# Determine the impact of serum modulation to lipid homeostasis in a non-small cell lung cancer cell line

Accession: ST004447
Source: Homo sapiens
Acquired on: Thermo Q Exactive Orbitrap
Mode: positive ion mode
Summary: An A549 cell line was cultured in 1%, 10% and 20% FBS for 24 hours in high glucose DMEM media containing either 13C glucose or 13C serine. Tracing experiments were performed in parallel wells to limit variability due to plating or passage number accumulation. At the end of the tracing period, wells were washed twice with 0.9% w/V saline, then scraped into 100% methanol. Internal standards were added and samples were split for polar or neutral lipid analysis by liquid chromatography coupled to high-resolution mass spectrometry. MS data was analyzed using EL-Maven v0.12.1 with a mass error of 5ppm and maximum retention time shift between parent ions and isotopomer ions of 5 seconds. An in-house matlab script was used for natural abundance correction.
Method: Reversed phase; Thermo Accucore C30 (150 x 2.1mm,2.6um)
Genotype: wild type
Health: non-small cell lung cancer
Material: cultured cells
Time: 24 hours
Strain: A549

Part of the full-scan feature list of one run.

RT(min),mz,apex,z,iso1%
1.89,396.295,2.5e5,1,19
1.89,271.169,1.2e5,1,18
1.90,602.447,1.3e5,-,-
1.94,790.588,2.7e5,1,35
1.97,514.395,1.1e5,-,-
1.98,454.337,1.2e5,-,-
1.99,848.629,1.3e5,1,41
2.03,395.156,1.2e5,-,-
2.05,303.113,1.4e5,-,-
2.05,210.133,1.1e5,-,-
2.10,209.072,3.9e5,-,-
2.10,207.133,1.2e5,-,-
2.11,397.146,9.5e5,-,-
2.11,239.127,1.7e5,-,-
2.11,519.241,1.5e5,-,-
2.11,343.136,1.1e5,-,-
2.12,645.272,2.3e5,1,35
2.12,205.126,1.4e5,-,-
2.12,301.140,1.2e5,-,-
2.12,389.250,1.2e5,-,-
2.13,242.099,2.7e5,-,-
2.13,281.106,1.1e5,-,-
2.14,234.161,6.7e5,-,-
2.14,211.088,3.9e5,-,-
2.14,236.167,3.6e5,-,-
2.14,271.114,2.3e5,-,-
2.14,233.157,1.8e5,-,-
2.14,288.144,1.5e5,-,-
2.14,260.117,1.4e5,-,-
2.14,411.093,1.1e5,-,-
2.14,267.031,1.1e5,-,-
2.15,326.128,4.7e5,-,-
2.15,269.099,2.5e5,-,-
2.15,219.142,2.1e5,-,-
2.15,241.154,1.1e5,-,-
2.16,307.115,2.6e5,-,-
2.16,355.136,1.7e5,-,-
2.16,314.159,1.6e5,-,-
2.16,323.110,1.5e5,-,-
2.17,272.149,5.8e5,-,-
2.17,262.123,3.1e5,-,-
2.17,358.185,2.1e5,-,-
2.17,407.167,1.8e5,-,-
2.17,327.227,1.3e5,-,-
2.18,295.115,1.1e6,-,-
2.18,290.159,8.8e5,1,13
2.18,267.120,7.4e5,-,-
2.18,388.232,4.7e5,-,-
2.18,260.149,3.8e5,-,-
2.18,265.104,3.8e5,-,-
2.18,381.151,2.4e5,-,-
2.18,311.110,2.3e5,-,-
2.18,234.133,2.0e5,-,-
2.18,293.099,1.4e5,-,-
2.18,319.115,1.1e5,-,-
2.19,351.141,4.0e5,-,-
2.19,239.127,2.6e5,-,-
2.19,302.159,2.5e5,-,-
2.19,239.089,2.1e5,-,-
2.19,398.150,1.5e5,-,-
2.19,299.109,1.3e5,-,-
2.20,409.183,3.7e5,-,-
2.20,217.104,2.8e5,-,-
2.20,281.099,2.8e5,-,-
2.20,402.212,2.1e5,-,-
2.20,427.193,1.8e5,-,-
2.20,535.215,1.2e5,-,-
2.20,251.088,1.1e5,-,-
2.21,341.157,9.7e5,-,-
2.21,337.162,9.1e5,-,-
2.21,353.157,9.1e5,1,15
2.21,309.130,7.6e5,-,-
2.21,279.120,7.6e5,-,-
2.21,297.130,7.4e5,-,-
2.21,316.175,5.8e5,-,-
2.21,293.135,5.4e5,-,-
2.21,379.172,5.3e5,-,-
2.21,283.114,5.3e5,-,-
2.21,253.104,5.1e5,-,-
2.21,220.118,4.5e5,-,-
2.21,365.157,4.5e5,-,-
2.21,395.167,3.5e5,-,-
2.21,337.125,3.4e5,-,-
2.21,251.125,3.0e5,-,-
2.21,237.109,2.4e5,-,-
2.21,243.122,2.3e5,-,-
2.21,421.183,2.2e5,-,-
2.21,511.251,2.1e5,-,-
2.21,367.136,2.0e5,-,-
2.21,377.156,2.0e5,-,-
2.21,495.256,2.0e5,-,-
2.21,363.141,1.9e5,-,-
2.21,240.180,1.8e5,-,-
2.21,293.078,1.8e5,-,-
2.21,393.151,1.5e5,-,-
2.21,313.125,1.5e5,-,-
2.21,479.224,1.5e5,-,-
2.21,296.118,1.5e5,-,-
2.21,281.078,1.4e5,-,-
2.21,437.178,1.3e5,-,-
